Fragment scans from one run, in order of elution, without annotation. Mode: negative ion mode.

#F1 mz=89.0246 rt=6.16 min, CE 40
53.5561,2
57.4569,2
80.0368,3
82.6068,3
89.0247,100

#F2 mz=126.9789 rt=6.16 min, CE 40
82.9896,100
83.0503,14
84.9853,64
98.9850,6
126.9790,10

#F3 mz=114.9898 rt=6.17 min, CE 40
68.9956,100
84.9909,9
98.0253,4
99.9262,7
112.9859,8

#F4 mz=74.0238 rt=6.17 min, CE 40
52.0273,1
56.0131,6
72.0171,9
74.0238,100

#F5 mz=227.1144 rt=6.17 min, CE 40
71.0361,3
83.0332,10
84.0404,4
85.0476,6
124.0861,12
125.0894,54
126.0927,100
130.9833,13
164.1090,4
165.1142,5

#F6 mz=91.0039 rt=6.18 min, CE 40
62.5794,9
68.8695,10
69.1695,10
89.0247,100

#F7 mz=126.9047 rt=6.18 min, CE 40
80.9941,1
82.9896,23
83.0502,3
84.9853,5
98.9850,2
126.9047,100

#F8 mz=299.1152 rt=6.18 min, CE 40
86.0434,8
87.0501,4
99.9264,9
102.9762,4
115.9207,5
125.0892,23
126.0928,100
136.9321,8
164.9265,15

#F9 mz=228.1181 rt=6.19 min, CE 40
83.0334,7
84.0400,4
85.0475,3
86.0435,4
114.9884,3
124.0860,9
125.0894,48
126.0927,100
130.9832,10
165.1136,5

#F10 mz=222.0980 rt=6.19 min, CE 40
85.0400,13
87.0542,5
110.9846,3
118.0661,100
119.0692,66
120.0724,18
159.0921,4

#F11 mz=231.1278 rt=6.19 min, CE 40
73.0295,4
86.0434,7
87.0498,5
88.0575,5
96.9703,9
99.9264,11
115.9202,8
116.9285,3
125.0893,27
126.0927,100
136.9321,9
164.9270,4
167.1190,3
184.9500,5

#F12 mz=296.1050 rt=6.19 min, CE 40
83.0335,8
124.0861,4
125.0895,52
126.0928,100
130.9830,9
136.9318,4
158.9785,6
183.1240,4

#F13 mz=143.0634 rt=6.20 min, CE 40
85.9302,4
88.0405,5
97.0678,30
98.0712,100
99.0551,9
100.9539,4
143.0631,15

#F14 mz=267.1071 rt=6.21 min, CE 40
120.0725,13
124.0860,14
126.9047,100
164.0623,30
164.0818,19
165.0656,12
165.0850,7
166.0883,9
167.0917,21
168.0757,12
169.0791,33
223.0992,7
224.1026,6
225.1049,9

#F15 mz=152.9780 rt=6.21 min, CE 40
64.9986,12
66.9943,22
108.9888,40
110.9844,100

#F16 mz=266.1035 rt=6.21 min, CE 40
110.9427,16
120.0726,36
124.0861,20
164.0623,100
164.0817,61
165.0658,32
165.0854,13
166.0884,15
167.0917,33
168.0754,44
169.0790,64
223.0990,18
224.1016,14
225.1051,13

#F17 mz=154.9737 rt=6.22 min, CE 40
64.9986,3
66.9943,25
108.9887,7
110.9844,100
154.9738,8

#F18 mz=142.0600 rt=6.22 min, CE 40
88.0406,4
96.0643,4
97.0678,30
98.0712,100
98.9075,3
99.0551,5
142.0601,7

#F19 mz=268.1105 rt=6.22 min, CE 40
104.9845,3
110.9429,3
120.0722,6
124.0861,7
126.9047,100
164.0624,8
164.0815,7
165.0654,6
165.0850,3
166.0885,4
167.0913,10
168.0759,6
169.0791,18
225.1046,3

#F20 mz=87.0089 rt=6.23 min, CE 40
53.5126,8
54.9987,8
58.5575,8
59.5207,8
61.3843,11
69.8202,11
74.7091,10
87.0089,100

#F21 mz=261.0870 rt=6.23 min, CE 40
61.9882,26
90.9340,14
102.9493,49
118.0660,45
126.9046,41
126.9793,9
146.9379,13
160.0159,11
161.0712,67
162.0557,100
162.0753,28
163.0595,37
193.0477,40
219.0864,9

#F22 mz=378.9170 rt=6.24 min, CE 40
78.9591,6
146.9608,50
174.9556,100
175.9587,5

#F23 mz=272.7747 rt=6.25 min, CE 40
126.9047,100
171.0859,5
270.7775,19
272.7754,21

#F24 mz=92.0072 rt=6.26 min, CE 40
57.4317,100

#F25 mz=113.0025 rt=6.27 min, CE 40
68.9955,100
84.9908,12

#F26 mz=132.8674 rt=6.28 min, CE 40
85.0662,1
87.0455,1
102.9891,1
107.0368,1
132.8676,100

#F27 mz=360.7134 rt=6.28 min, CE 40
126.9048,100
146.9615,4
174.9557,4
360.7143,18

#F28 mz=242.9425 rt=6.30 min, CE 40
118.9659,6
146.9608,100
174.9556,22

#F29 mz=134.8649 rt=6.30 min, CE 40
92.0509,42
107.0369,2
132.8676,26
134.8651,100

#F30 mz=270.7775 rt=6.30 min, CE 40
126.9047,100
268.7780,7
270.7773,29

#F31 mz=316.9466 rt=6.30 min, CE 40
112.9857,100

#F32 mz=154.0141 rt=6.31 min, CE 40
64.9986,5
66.9943,25
108.9888,18
110.9844,100
154.0141,11

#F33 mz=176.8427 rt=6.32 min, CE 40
118.9660,52
146.9609,100
147.9639,6
176.8428,35

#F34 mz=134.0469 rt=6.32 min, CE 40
92.0259,10
92.0509,100
107.0369,9
134.0470,68

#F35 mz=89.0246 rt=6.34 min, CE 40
52.1617,3
71.0138,4
89.0246,100

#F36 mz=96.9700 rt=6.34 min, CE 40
78.9591,100
96.9700,20

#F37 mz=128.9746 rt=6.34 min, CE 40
61.9881,92
82.9895,27
84.9853,100
102.9891,5
126.9048,80
128.9747,19

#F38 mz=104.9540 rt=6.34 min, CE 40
56.0020,6
57.0342,7
61.9882,6
87.9256,47
98.9725,6
102.9761,100

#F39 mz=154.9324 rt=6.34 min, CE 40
64.9986,4
66.9943,27
108.9888,9
110.9845,100

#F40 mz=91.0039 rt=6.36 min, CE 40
50.3684,9
53.4110,10
55.8001,10
57.4813,9
62.5466,10
68.1993,13
89.0247,100

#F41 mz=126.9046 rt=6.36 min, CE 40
82.9896,19
83.0504,3
84.9853,5
98.9851,1
126.9047,100

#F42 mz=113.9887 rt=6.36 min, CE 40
68.9956,100
84.9908,12

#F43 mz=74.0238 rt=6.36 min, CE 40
55.0096,1
56.0130,6
70.0256,1
71.9929,1
72.0081,1
72.0171,6
74.0238,100

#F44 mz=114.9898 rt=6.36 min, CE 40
68.9956,100
72.0455,4
84.9909,11
98.0254,4
99.9262,6
102.9891,4
112.9859,8

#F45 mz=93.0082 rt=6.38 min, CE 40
59.9043,73
65.9984,100
66.0976,75

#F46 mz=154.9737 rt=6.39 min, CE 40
64.9986,3
66.9943,25
108.9887,8
110.9844,100
154.9738,9

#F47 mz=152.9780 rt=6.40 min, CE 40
64.9986,9
66.9943,22
108.9887,31
110.9844,100

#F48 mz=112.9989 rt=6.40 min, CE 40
68.9956,100
84.9910,12

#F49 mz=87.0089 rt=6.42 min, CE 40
50.0098,10
62.9983,10
84.9908,11
87.0090,100

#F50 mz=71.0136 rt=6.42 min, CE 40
53.0030,3
54.0062,1
68.9952,1
68.9984,1
71.0137,100

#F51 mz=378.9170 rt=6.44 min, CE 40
78.9591,7
146.9608,58
174.9556,100

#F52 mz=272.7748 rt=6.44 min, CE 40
126.9047,100
270.7769,22
272.7752,20

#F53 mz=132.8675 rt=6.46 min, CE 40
68.9956,7
87.0454,1
107.0366,1
112.9855,1
132.8675,100

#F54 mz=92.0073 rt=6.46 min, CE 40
59.9882,100

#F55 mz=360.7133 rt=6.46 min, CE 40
74.0245,4
126.9047,100
146.9613,4
360.7120,13

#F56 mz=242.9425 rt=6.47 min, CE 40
118.9659,6
146.9608,100
174.9556,22

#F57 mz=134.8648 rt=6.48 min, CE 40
68.9958,2
92.0509,25
92.9204,1
107.0370,1
132.8676,26
134.8651,100

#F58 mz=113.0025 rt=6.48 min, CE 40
68.9956,100
84.9909,10

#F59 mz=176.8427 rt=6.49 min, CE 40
118.9659,49
146.9608,100
147.9638,5
176.8428,30

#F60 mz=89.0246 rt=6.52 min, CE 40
61.2439,3
62.4636,2
81.6973,3
87.0093,3
89.0247,100

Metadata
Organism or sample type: Caenorhabditis elegans
Preparation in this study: Pooled samples resuspended in 120 uL water; HSS T3 UPLC, water/acetonitrile with 0.1% formic acid gradient; Q Exactive Orbitrap, positive and negative, 70-1000 m/z, data-dependent MS/MS.
Method: negative mode
Treatment: heat shock
Fraction: 4-4.5 min
Sample: fractionation: fraction 4-4.5 min
Project: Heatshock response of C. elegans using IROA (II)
